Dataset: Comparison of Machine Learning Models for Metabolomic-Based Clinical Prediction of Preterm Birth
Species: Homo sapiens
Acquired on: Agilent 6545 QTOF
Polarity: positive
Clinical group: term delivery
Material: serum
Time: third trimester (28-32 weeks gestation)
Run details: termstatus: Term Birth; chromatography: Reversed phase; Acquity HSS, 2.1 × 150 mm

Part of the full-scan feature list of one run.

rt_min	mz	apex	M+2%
1.27	251.043	1.0e3	-
1.27	332.126	1.0e3	-
1.27	227.138	1.0e3	-
1.27	250.127	9.7e2	-
1.27	155.081	9.7e2	-
1.27	171.112	9.7e2	-
1.27	116.106	9.6e2	-
1.27	222.132	9.2e2	-
1.27	196.096	9.0e2	-
1.27	310.144	8.9e2	-
1.27	104.070	8.7e2	-
1.27	162.076	8.5e2	-
1.27	294.099	8.1e2	-
1.27	157.097	7.8e2	-
1.27	95.048	5.5e3	-
1.27	260.111	4.5e3	-
1.27	186.112	4.3e3	-
1.27	216.097	3.8e3	-
1.27	158.117	3.2e3	-
1.27	234.097	3.2e3	-
1.27	104.052	2.9e3	-
1.27	204.063	2.7e3	-
1.27	312.110	2.5e3	-
1.27	318.118	2.4e3	-
1.27	216.122	2.4e3	-
1.27	174.150	2.3e3	-
1.27	244.121	2.2e3	-
1.27	128.070	2.2e3	-
1.27	204.123	2.1e3	-
1.27	299.195	2.1e3	-
1.27	147.075	2.0e3	-
1.27	326.122	2.0e3	-
1.27	154.085	1.9e3	-
1.27	172.133	1.9e3	-
1.27	318.077	1.9e3	-
1.27	246.097	1.8e3	-
1.27	187.108	1.8e3	-
1.27	234.133	1.7e3	-
1.27	203.138	1.7e3	-
1.27	102.127	1.7e3	-
1.27	156.101	1.6e3	-
1.27	242.101	1.6e3	-
1.27	219.098	1.6e3	-
1.27	248.112	1.5e3	-
1.27	267.057	1.5e3	-
1.27	231.046	1.4e3	-
1.27	293.169	1.4e3	-
1.27	126.065	1.3e3	-
1.27	100.075	1.3e3	-
1.27	227.102	1.3e3	-
1.27	228.122	1.3e3	-
1.27	146.091	1.2e3	-
1.27	84.044	1.2e3	-
1.27	381.135	1.1e3	-
1.27	146.117	1.1e3	-
1.27	190.143	1.1e3	-
1.27	288.147	1.1e3	-
1.27	214.123	1.0e3	-
1.27	190.053	1.0e3	-
1.27	405.025	1.0e3	-
1.27	386.199	9.9e2	-
1.27	214.142	9.8e2	-
1.27	224.089	9.3e2	-
1.27	170.080	9.3e2	-
1.27	357.164	9.0e2	-
1.27	225.123	8.7e2	-
1.27	254.122	8.4e2	-
1.27	366.113	8.3e2	-
1.27	275.120	8.3e2	-
1.27	328.222	8.2e2	-
1.27	176.127	7.9e2	-
1.27	94.040	7.7e2	-
1.27	211.068	7.1e2	-
1.28	232.117	5.4e3	-
1.28	174.113	4.2e3	-
1.28	110.059	3.9e3	-
1.28	138.090	3.9e3	-
1.28	166.085	3.8e3	-
1.28	153.040	3.7e3	-
1.28	208.153	3.2e3	-
1.28	138.052	3.1e3	-
1.28	236.998	2.8e3	-
1.28	152.069	2.6e3	-
1.28	174.991	2.4e3	-
1.28	148.096	2.4e3	-
1.28	241.154	2.4e3	-
1.28	198.112	2.1e3	-
1.28	233.099	1.7e3	-
1.28	191.021	1.6e3	-
1.28	206.102	1.5e3	-
1.28	214.107	1.5e3	-
1.28	114.054	1.5e3	-
1.28	102.055	1.5e3	-
1.28	160.105	1.4e3	-
1.28	226.106	1.4e3	-
1.28	230.111	1.4e3	-
1.28	206.138	1.3e3	-
1.28	315.190	1.2e3	-
1.28	230.137	1.2e3	-
1.28	125.072	1.2e3	-
1.28	236.112	1.2e3	-
1.28	146.081	1.1e3	-
1.28	95.024	1.1e3	-
1.28	181.047	1.1e3	-
1.28	308.132	1.1e3	-
1.28	200.125	1.1e3	-
1.28	246.133	1.0e3	-
1.28	184.106	9.0e2	-
1.28	103.053	8.6e2	-
1.28	124.507	8.5e2	-
1.28	170.117	8.1e2	-
1.28	303.030	7.8e2	-
1.28	292.137	7.7e2	-
1.28	171.148	7.5e2	-
1.28	188.128	6.0e3	-
1.28	172.039	2.5e3	-
1.28	153.064	2.3e3	-
1.28	210.111	1.7e3	-
1.28	139.050	1.4e3	-
1.28	273.093	1.4e3	-
1.28	139.074	9.5e2	-
1.28	153.102	9.3e2	-
1.28	233.117	8.7e2	-
1.28	233.981	7.5e2	-
1.28	112.050	7.1e2	-
1.29	214.068	5.4e3	-
1.29	180.101	4.4e3	-
1.29	143.032	2.0e3	-
1.29	261.093	2.0e3	-
1.29	111.053	1.9e3	-
1.29	305.119	1.9e3	-
1.29	316.135	1.8e3	-
1.29	212.089	1.2e3	-
1.29	323.027	1.1e3	-
1.29	132.065	1.0e3	-
1.29	188.091	1.7e3	-
1.29	184.058	1.5e3	-
1.29	226.045	9.3e2	-
1.29	205.030	8.7e2	-
1.29	148.040	7.5e2	-
1.29	254.099	7.5e2	-
1.30	89.070	4.4e3	-
1.30	245.099	2.5e3	-
1.30	119.036	2.1e3	-
1.30	198.148	1.0e3	-
1.30	232.086	7.3e2	-
1.30	326.991	7.1e2	-
1.30	185.041	1.0e3	-
1.30	226.068	7.7e2	-
1.30	72.044	7.3e2	-
1.31	276.216	3.0e3	-
1.31	110.974	1.4e3	-
1.31	170.012	1.3e3	-
1.32	244.993	5.2e3	-
1.32	176.030	1.5e3	-
1.33	234.999	1.7e3	-
1.33	259.009	7.3e2	-
1.33	193.973	2.3e3	-
1.33	149.031	7.2e2	-
1.34	357.006	1.3e3	-
1.34	201.072	1.7e3	-
1.36	337.040	2.3e3	-
1.39	112.530	1.4e3	-
1.39	229.068	5.8e3	-
1.39	259.024	9.4e2	-
1.39	238.012	7.3e2	-
1.40	156.138	5.6e3	-
1.40	213.036	2.0e3	-
1.40	216.049	9.7e2	-
1.41	215.068	1.4e3	-
1.41	94.064	7.3e2	-
1.41	269.054	1.7e3	-
1.43	209.059	8.8e2	-
1.44	94.503	9.3e2	-
1.46	64.977	7.7e2	-
1.47	86.517	1.9e3	-
1.48	102.012	8.3e2	-
1.48	191.971	7.7e2	-
1.48	137.019	9.8e2	-
1.49	133.033	3.7e3	-
1.49	244.079	1.2e3	-
1.49	88.932	1.1e3	-
1.50	172.058	2.8e3	-
1.50	117.054	9.6e2	-
1.50	219.017	8.4e2	-
1.50	163.015	9.4e2	-
1.52	224.127	1.4e3	-
1.52	162.997	1.2e3	-
1.52	154.047	4.9e3	-
1.52	228.084	2.3e3	-
1.52	249.027	1.5e3	-
1.52	175.059	7.2e2	-
1.53	176.029	1.2e3	-
1.53	143.118	8.5e2	-
1.54	215.088	3.1e3	-
1.54	213.123	1.3e3	-
1.54	137.045	3.6e3	-
1.54	327.190	1.2e3	-
1.54	312.111	7.6e2	-
1.55	191.023	1.3e3	-
